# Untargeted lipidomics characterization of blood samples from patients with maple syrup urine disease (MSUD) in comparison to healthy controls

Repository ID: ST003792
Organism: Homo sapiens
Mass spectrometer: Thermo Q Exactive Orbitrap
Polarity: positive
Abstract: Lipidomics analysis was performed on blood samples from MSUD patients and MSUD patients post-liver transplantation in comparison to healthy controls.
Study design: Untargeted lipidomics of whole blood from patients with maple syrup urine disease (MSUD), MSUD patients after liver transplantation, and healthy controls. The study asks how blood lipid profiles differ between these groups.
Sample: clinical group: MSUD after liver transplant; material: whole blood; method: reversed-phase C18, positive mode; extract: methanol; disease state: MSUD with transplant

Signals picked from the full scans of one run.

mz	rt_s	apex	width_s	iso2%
986.907	216	1.8e5	4	-
266.243	216	1.7e5	5	-
184.170	216	1.7e5	111	-
135.117	216	1.6e5	5	-
472.436	216	1.6e5	15	-
473.377	216	1.4e5	15	-
149.132	216	1.3e5	6	-
159.117	216	1.3e5	4	-
238.212	216	1.1e5	8	-
521.439	216	1.1e5	21	-
455.387	216	7.9e4	8	-
251.128	216	7.5e4	91	-
251.047	216	4.8e4	92	-
329.247	216	4.4e4	13	-
141.139	218	2.1e5	111	-
152.143	218	2.0e5	100	-
882.756	218	1.6e5	5	-
415.211	218	9.1e4	91	-
615.486	218	7.7e4	13	-
170.154	219	2.2e5	110	-
393.290	219	1.3e5	112	-
974.906	219	1.1e5	8	-
156.138	219	1.0e5	101	-
264.145	219	8.9e4	96	-
172.133	219	7.7e4	108	-
153.091	219	6.7e4	103	-
421.322	219	6.1e4	95	-
949.897	219	5.1e4	7	-
239.128	219	3.7e4	72	-
327.078	220	3.8e4	68	-
226.144	220	3.2e4	68	-
894.847	221	1.3e5	5	-
183.102	221	5.9e4	104	-
280.162	221	4.6e4	69	-
227.128	221	4.4e4	72	-
441.394	221	3.1e4	60	-
741.526	221	2.7e4	42	-
434.335	221	2.5e4	63	-
922.878	223	1.2e5	8	-
405.300	223	7.9e4	102	-
238.093	223	7.6e4	97	-
210.084	223	3.1e4	67	-
168.158	223	3.0e4	75	-
936.893	224	1.5e5	8	-
171.102	224	8.8e4	119	-
192.074	224	2.9e4	64	-
253.144	224	2.8e4	69	-
300.290	224	2.5e4	63	-
255.159	225	3.9e4	68	-
213.112	225	3.4e4	69	-
209.117	225	3.0e4	64	-
413.363	225	2.6e4	56	-
195.186	225	2.1e4	8	-
432.238	227	3.1e4	65	-
465.319	227	2.5e4	63	-
203.092	227	2.4e4	68	-
168.102	228	2.0e5	94	-
186.113	228	1.1e5	96	-
226.180	228	3.4e4	65	-
193.123	228	2.3e4	46	-
202.108	228	2.2e4	24	-
334.186	228	2.0e4	34	-
279.232	228	1.6e4	8	-
399.326	229	2.3e4	55	-
306.300	229	2.0e4	8	-
151.112	229	1.9e4	21	-
310.311	231	2.2e4	34	-
232.173	231	2.0e4	38	-
243.123	231	1.9e4	14	-
479.336	231	1.9e4	10	-
715.591	231	1.9e4	7	-
182.154	231	1.7e4	10	-
427.378	232	4.1e4	64	-
517.431	232	2.8e4	56	-
288.181	232	2.1e4	12	-
425.363	232	1.9e4	13	-
326.254	232	1.8e4	13	-
237.149	233	2.5e4	64	-
562.930	233	1.9e4	12	-
198.205	235	2.6e4	64	-
271.227	235	2.4e4	52	-
531.446	235	2.2e4	24	-
557.472	235	1.9e4	16	-
158.118	235	1.9e4	13	-
243.159	236	2.4e4	54	-
469.406	236	2.4e4	30	-
237.185	236	2.1e4	10	-
469.425	236	2.1e4	33	-
272.259	236	1.7e4	10	-
234.134	237	2.5e4	65	-
371.102	237	2.0e4	14	-
354.277	237	2.0e4	14	-
153.147	237	1.9e4	10	-
632.437	237	1.9e4	9	-
461.363	237	1.9e4	24	-
253.241	239	2.7e4	63	-
228.020	239	1.8e4	9	-
290.269	239	1.8e4	20	-
500.389	241	2.2e4	17	-
228.210	241	2.2e4	26	-
